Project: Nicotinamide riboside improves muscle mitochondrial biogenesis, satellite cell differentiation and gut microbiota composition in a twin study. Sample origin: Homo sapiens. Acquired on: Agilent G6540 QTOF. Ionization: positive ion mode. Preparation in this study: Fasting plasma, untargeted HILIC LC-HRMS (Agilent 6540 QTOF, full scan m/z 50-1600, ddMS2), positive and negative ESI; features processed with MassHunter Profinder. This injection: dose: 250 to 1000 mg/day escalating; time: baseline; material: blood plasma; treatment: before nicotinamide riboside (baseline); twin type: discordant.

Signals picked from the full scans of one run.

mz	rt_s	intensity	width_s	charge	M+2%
675.676	412	4.8e2	16	-	-
384.402	412	4.8e2	22	-	-
709.512	412	4.5e2	7	-	-
382.928	412	4.0e2	4	-	-
276.193	413	5.8e2	9	-	-
181.134	413	4.2e2	4	-	-
308.092	413	3.7e2	3	-	-
600.468	414	6.0e2	4	-	-
468.966	414	4.6e2	4	-	-
279.158	414	3.9e2	4	-	-
288.289	414	1.2e3	5	1	-
225.131	414	5.6e2	18	-	-
366.372	414	4.7e2	18	-	-
325.202	415	5.2e2	13	-	-
237.233	416	7.9e2	7	-	-
123.054	416	5.2e2	4	-	-
165.112	417	5.3e2	13	-	-
530.789	417	2.1e3	6	2	-
227.175	417	7.4e2	19	-	-
208.134	417	6.7e2	19	-	-
358.365	417	3.9e2	15	-	-
217.999	418	5.5e2	3	-	-
311.310	418	4.8e2	3	-	-
644.490	418	4.0e2	6	-	-
502.086	419	8.7e2	5	-	-
365.066	419	7.2e2	3	-	-
200.041	419	1.2e3	4	-	-
387.047	419	5.8e2	2	-	-
340.353	419	4.9e2	11	-	-
112.086	419	4.4e2	5	-	-
195.186	419	4.2e2	12	-	-
256.001	420	5.1e2	5	-	-
266.224	420	4.2e2	13	-	-
372.346	420	3.8e2	5	-	-
272.232	420	7.6e2	12	-	-
316.322	420	6.0e2	13	-	-
111.055	420	5.4e2	26	-	-
114.055	421	6.0e2	7	-	-
285.298	421	4.0e2	6	-	-
157.170	422	6.1e2	16	-	-
267.955	422	3.7e2	4	-	-
193.142	422	7.0e2	15	-	-
223.988	422	6.4e2	10	-	-
308.291	422	4.0e2	7	-	-
571.462	422	3.8e2	4	-	-
111.091	422	3.7e2	6	-	-
312.325	423	4.5e2	13	-	-
210.160	423	4.2e2	11	-	-
213.196	423	3.8e2	7	-	-
409.370	423	3.8e2	8	-	-
702.534	423	4.1e2	9	-	-
214.253	424	5.3e2	7	-	-
155.084	424	4.4e2	6	-	-
322.286	425	5.7e2	6	-	-
243.289	425	4.9e2	16	-	-
256.173	426	4.9e2	4	-	-
223.218	426	4.0e2	4	-	-
675.679	426	3.9e2	7	-	-
64.016	427	1.5e3	6	-	-
158.154	427	9.7e2	6	-	-
174.954	427	4.6e2	21	-	-
193.142	428	8.4e2	10	-	-
184.985	428	7.8e2	13	-	-
156.113	428	6.5e2	10	-	-
116.071	429	9.7e2	3	-	-
377.323	429	7.2e2	5	-	-
364.340	429	7.1e2	40	-	-
130.098	429	6.9e2	3	-	-
212.142	429	5.7e2	10	-	-
158.092	429	5.1e2	3	-	-
181.135	429	4.3e2	5	-	-
172.956	430	5.4e2	9	-	-
395.355	430	4.5e2	3	-	-
409.372	430	4.2e2	10	-	-
644.499	430	3.7e2	5	-	-
182.985	431	1.2e3	11	-	-
483.407	431	8.2e2	6	-	-
142.948	431	3.7e2	7	-	-
167.013	431	6.3e2	7	-	-
155.119	431	4.1e2	7	-	-
394.351	432	1.6e3	5	-	-
199.132	432	5.0e2	8	-	-
243.288	433	4.3e2	23	-	-
702.529	433	3.9e2	4	-	-
279.157	433	4.8e2	8	-	-
147.076	433	3.9e2	6	-	-
358.367	433	3.7e2	6	-	-
145.076	434	5.8e2	26	-	-
239.082	434	4.4e2	7	-	-
239.148	434	3.7e2	7	-	-
428.385	434	4.4e2	10	-	-
199.180	434	4.1e2	5	-	-
237.234	436	5.6e2	3	-	-
325.201	436	5.5e2	4	-	-
195.186	436	5.1e2	12	-	-
437.346	436	4.7e2	9	-	-
391.340	436	4.1e2	5	-	-
122.054	436	8.9e2	11	-	-
708.500	436	5.8e2	4	-	-
114.055	436	5.0e2	3	-	-
416.147	436	4.4e2	6	-	-
157.080	436	4.4e2	6	-	-
227.174	437	9.3e2	13	-	-
311.314	437	6.8e2	3	-	-
169.098	437	6.7e2	6	-	-
225.132	437	5.8e2	12	-	-
571.463	437	4.0e2	12	-	-
129.102	438	8.0e2	9	-	-
198.158	438	4.9e2	6	-	-
184.143	438	3.9e2	7	-	-
347.137	438	1.1e3	2	-	-
196.146	438	4.4e2	7	-	-
382.378	439	1.2e3	11	-	-
103.050	439	4.2e2	9	-	-
181.134	439	4.1e2	22	-	-
308.296	440	6.1e2	6	-	-
428.379	440	4.2e2	8	-	-
70.065	441	6.5e2	4	-	-
708.507	441	5.4e2	13	1	-
565.563	441	5.1e2	31	-	-
615.485	441	4.0e2	12	-	-
115.087	441	2.2e3	2	-	-
182.985	441	1.9e3	14	-	-
195.186	441	5.2e2	11	-	-
157.170	441	4.3e2	4	-	-
255.153	441	4.1e2	5	-	-
378.323	442	4.3e2	7	-	-
141.959	442	1.4e3	10	-	-
157.133	442	4.3e2	27	-	-
393.289	442	3.9e2	15	-	-
395.356	443	7.4e2	10	-	-
145.985	443	4.8e2	24	-	-
628.498	443	4.1e2	25	-	-
90.935	444	5.6e2	12	-	-
527.436	444	4.6e2	8	-	-
112.039	444	5.3e2	2	-	-
156.112	444	4.3e2	16	-	-
203.064	444	4.3e2	6	-	-
162.126	444	4.1e2	4	-	-
289.291	444	3.9e2	4	-	-
483.408	445	6.6e2	43	-	-
168.123	445	5.7e2	11	-	-
165.112	445	5.1e2	19	-	-
172.956	446	9.2e2	5	-	-
425.366	447	4.4e2	14	-	-
336.321	447	8.2e2	37	-	-
658.509	447	5.0e2	24	-	-
214.254	447	4.0e2	7	-	-
571.460	448	5.2e2	17	-	-
340.350	448	4.7e2	14	-	-
276.120	449	1.2e3	3	-	-
394.163	449	7.4e2	12	-	-
103.050	449	6.0e2	4	-	-
147.076	449	4.5e2	6	-	-
64.016	449	1.3e3	9	-	-
199.130	449	7.4e2	13	-	-
428.383	450	4.3e2	5	-	-
308.294	450	6.3e2	14	-	-
125.985	450	6.3e2	10	-	-
203.063	450	5.4e2	5	-	-
372.274	450	3.8e2	7	-	-
266.220	451	6.6e2	6	-	-
428.337	451	6.2e2	5	-	-
333.300	451	4.0e2	15	-	-
312.363	451	3.8e2	6	-	-
346.009	452	7.8e2	12	-	-
708.503	452	5.9e2	5	-	-
223.216	452	4.6e2	6	-	-
229.198	452	5.1e2	11	-	-
359.007	453	9.2e2	2	-	-
140.961	453	5.1e2	10	-	-
311.313	453	5.1e2	7	-	-
181.987	453	4.9e2	5	-	-
162.125	453	4.2e2	18	-	-
355.011	453	1.9e3	2	-	-
357.008	453	8.3e2	4	-	-
239.149	453	7.4e2	4	-	-
114.055	453	5.4e2	10	-	-
193.142	454	7.0e2	16	-	-
377.328	454	5.1e2	7	-	-
225.133	455	5.0e2	12	-	-
152.037	455	1.3e3	8	-	-
307.005	455	5.5e2	5	-	-
112.006	455	5.3e2	5	-	-
207.985	455	5.3e2	6	-	-
350.015	456	1.0e3	3	-	-
513.416	456	4.3e2	12	-	-
239.017	456	1.0e3	4	-	-
223.990	456	8.4e2	6	-	-
141.005	456	5.1e2	5	-	-
111.009	456	4.2e2	4	-	-
197.989	457	7.6e2	4	-	-
153.033	457	5.5e2	9	-	-
203.006	457	4.5e2	5	-	-
556.442	458	7.0e2	28	-	-
311.314	458	5.8e2	4	-	-
325.202	458	4.4e2	12	-	-
208.169	458	3.9e2	6	-	-
453.396	458	4.2e2	7	-	-
171.148	458	3.8e2	10	-	-
707.492	458	3.7e2	32	-	-
112.039	459	5.8e2	32	-	-
243.286	459	4.9e2	23	-	-
103.050	459	4.2e2	4	-	-
244.190	460	7.0e2	5	-	-
212.145	460	6.4e2	8	-	-
168.123	460	6.1e2	27	-	-
377.325	460	5.7e2	4	-	-
165.112	460	4.9e2	21	-	-
697.029	461	1.0e3	2	-	-
225.130	461	6.9e2	10	-	-
708.508	461	6.9e2	26	-	-
90.935	461	4.0e2	5	-	-
370.999	461	1.7e3	3	-	-
428.383	461	4.9e2	16	-	-
156.076	461	4.1e2	3	-	-
243.289	461	4.1e2	9	-	-
166.123	462	6.1e2	4	-	-
237.233	463	6.8e2	29	-	-
227.176	463	5.7e2	17	-	-
437.344	463	5.4e2	22	-	-
358.368	463	4.2e2	12	-	-
308.295	464	6.7e2	4	-	-
312.362	464	3.8e2	21	-	-
139.123	464	1.4e3	6	-	-
469.394	464	3.9e2	10	-	-
111.056	465	5.5e2	7	-	-
139.049	465	4.6e2	7	-	-
311.311	466	3.7e2	6	-	-
142.948	466	3.7e2	4	-	-
322.284	466	5.2e2	9	-	-
137.070	466	4.5e2	11	-	-
435.322	467	9.6e2	43	-	-
346.010	467	3.8e2	3	-	-
394.165	468	1.2e3	7	-	-
279.159	468	5.2e2	9	-	-
308.295	469	4.9e2	9	-	-
199.130	469	8.0e2	9	-	-
239.083	469	5.4e2	5	-	-
109.076	470	1.1e3	3	-	-
136.112	470	1.0e3	7	-	-
158.964	470	4.3e2	10	-	-
103.050	470	4.3e2	18	-	-
395.168	470	3.7e2	14	-	-
512.414	471	8.4e2	17	-	-
272.231	471	4.0e2	20	-	-
226.159	471	6.0e2	12	-	-
527.434	471	5.7e2	20	-	-
162.127	471	5.6e2	6	-	-
380.337	472	8.8e2	13	-	-
384.401	472	8.2e2	5	-	-
409.371	472	3.9e2	10	-	-
664.457	472	8.4e2	45	-	-
123.055	472	4.9e2	16	-	-
223.117	472	4.7e2	4	-	-
172.956	474	7.2e2	13	-	-
428.335	474	5.5e2	12	-	-
157.170	475	6.5e2	5	-	-
628.500	475	5.0e2	4	-	-
111.055	475	4.9e2	17	-	-
195.185	475	4.1e2	9	-	-
149.023	475	7.4e2	16	-	-
263.014	476	8.3e2	4	-	-
227.172	476	6.0e2	5	-	-
377.328	476	4.6e2	12	-	-
243.027	476	4.1e2	3	-	-
382.883	477	1.4e3	3	-	-
675.674	477	9.6e2	4	1	-
235.093	477	8.6e2	4	-	-
308.914	477	7.5e2	6	-	-
450.888	477	6.9e2	2	-	-
386.832	477	6.6e2	4	-	-
202.998	477	6.3e2	7	-	-
502.832	477	6.2e2	3	-	-
364.343	477	5.9e2	14	-	-
147.078	477	5.1e2	6	-	-
156.078	477	5.0e2	15	-	-
146.081	477	4.8e2	14	-	-
507.784	477	4.4e2	2	-	-
122.054	477	1.1e3	8	-	-
366.909	477	9.7e2	3	-	-
387.839	477	8.5e2	2	-	-
350.933	477	8.4e2	3	-	-
336.321	477	8.1e2	23	-	-
384.350	477	7.3e2	4	-	-
137.983	477	7.0e2	4	-	-
470.881	477	6.0e2	4	-	-
358.094	477	5.9e2	11	-	-
465.924	477	5.9e2	3	-	-
262.886	477	5.8e2	6	-	-
455.847	477	5.6e2	4	-	-
381.878	477	5.5e2	3	-	-
347.017	477	3.8e2	20	-	-
384.347	478	8.1e2	15	-	-
428.338	478	7.3e2	10	-	-
145.986	478	9.5e2	4	-	-
229.198	478	6.7e2	5	-	-
142.938	479	1.4e3	8	-	-
234.947	479	6.6e2	12	-	-
236.949	479	4.3e2	4	-	-
171.149	480	5.0e2	2	-	-
308.293	480	4.4e2	6	-	-
679.513	480	4.2e2	6	-	-
276.196	480	1.1e3	14	-	-
218.975	480	7.4e2	7	-	-
394.166	482	8.1e2	12	-	-
380.340	482	6.7e2	5	-	-
157.171	482	4.8e2	4	-	-
226.178	482	4.1e2	10	-	-
139.050	482	4.0e2	5	-	-
709.512	482	3.9e2	5	-	-
223.118	483	3.8e2	4	-	-
346.008	484	4.7e2	15	-	-
358.367	484	3.9e2	4	-	-
90.935	485	5.4e2	26	-	-
453.398	485	4.5e2	11	-	-
184.985	485	3.7e2	9	-	-
123.085	486	7.7e2	8	-	-
147.982	486	4.5e2	6	-	-
333.301	486	3.7e2	9	-	-
199.130	488	7.6e2	20	-	-
188.918	488	4.5e2	10	-	-
137.070	488	4.4e2	5	-	-
422.833	488	3.9e2	4	-	-
448.835	488	1.5e3	4	-	-
386.864	488	8.8e2	7	-	-
271.916	488	6.9e2	20	-	-
364.956	488	6.2e2	4	-	-
243.288	488	5.2e2	6	-	-
454.853	488	4.6e2	6	-	-
318.877	489	1.6e3	5	-	-
344.876	489	1.4e3	4	-	-
84.959	489	1.4e3	9	-	-
359.902	489	1.4e3	5	-	-
448.832	489	1.3e3	6	-	-
474.836	489	6.3e2	2	-	-
439.386	489	5.8e2	4	-	-
620.775	489	5.3e2	5	-	-
140.915	489	3.9e2	4	-	-
64.015	489	1.3e3	12	-	-
391.865	489	5.2e2	7	-	-
296.971	489	5.0e2	4	-	-
385.903	490	9.7e2	4	-	-
152.947	490	8.2e2	11	-	-
212.144	490	5.2e2	19	-	-
350.892	490	4.1e2	5	-	-
139.123	491	1.2e3	11	-	-
427.890	491	6.7e2	8	-	-
584.472	491	6.0e2	18	-	-
245.916	491	5.6e2	9	-	-
282.905	491	1.4e3	11	-	-
289.292	491	4.2e2	9	-	-
364.342	493	5.3e2	9	-	-
284.292	493	5.1e2	6	-	-
323.931	493	1.0e3	13	-	-
227.172	493	7.7e2	9	-	-
210.160	493	5.6e2	7	-	-
316.320	493	4.4e2	7	-	-
111.055	493	4.1e2	5	-	-
380.336	494	6.6e2	18	-	-
136.930	494	4.1e2	7	-	-
707.487	494	4.0e2	4	-	-
211.003	494	7.2e2	10	-	-
600.468	495	5.1e2	37	-	-
239.149	495	4.6e2	9	-	-
237.232	496	5.5e2	14	-	-
497.425	496	4.6e2	9	-	-
369.383	496	3.9e2	22	-	-
114.091	496	3.9e2	9	-	-
181.169	496	3.8e2	7	-	-
157.170	496	5.0e2	13	-	-
226.159	496	4.8e2	18	-	-
112.039	496	4.6e2	6	-	-
538.541	496	4.4e2	3	-	-
193.142	497	8.2e2	17	-	-
226.178	497	6.1e2	5	-	-
227.173	497	6.5e2	6	-	-
312.362	497	5.0e2	40	-	-
377.327	497	4.5e2	13	-	-
322.284	497	3.8e2	13	-	-
235.000	498	1.4e3	29	-	-
350.893	498	5.0e2	10	-	-
325.202	498	4.2e2	12	-	-
527.434	499	5.3e2	13	-	-
243.288	499	4.9e2	9	-	-
225.132	499	6.4e2	42	-	-
483.410	499	5.8e2	13	-	-
279.162	499	4.1e2	7	-	-
571.462	499	3.9e2	38	-	-
707.493	499	3.8e2	8	-	-
152.946	500	7.5e2	4	-	-
147.054	500	3.9e2	4	-	-
378.323	500	5.0e2	9	-	-
177.957	501	9.4e2	4	-	-
193.973	502	9.5e2	15	-	-
195.185	502	5.6e2	31	-	-
393.289	502	3.7e2	6	-	-
162.126	502	4.5e2	9	-	-
322.286	503	4.1e2	12	-	-
385.350	503	3.8e2	4	-	-
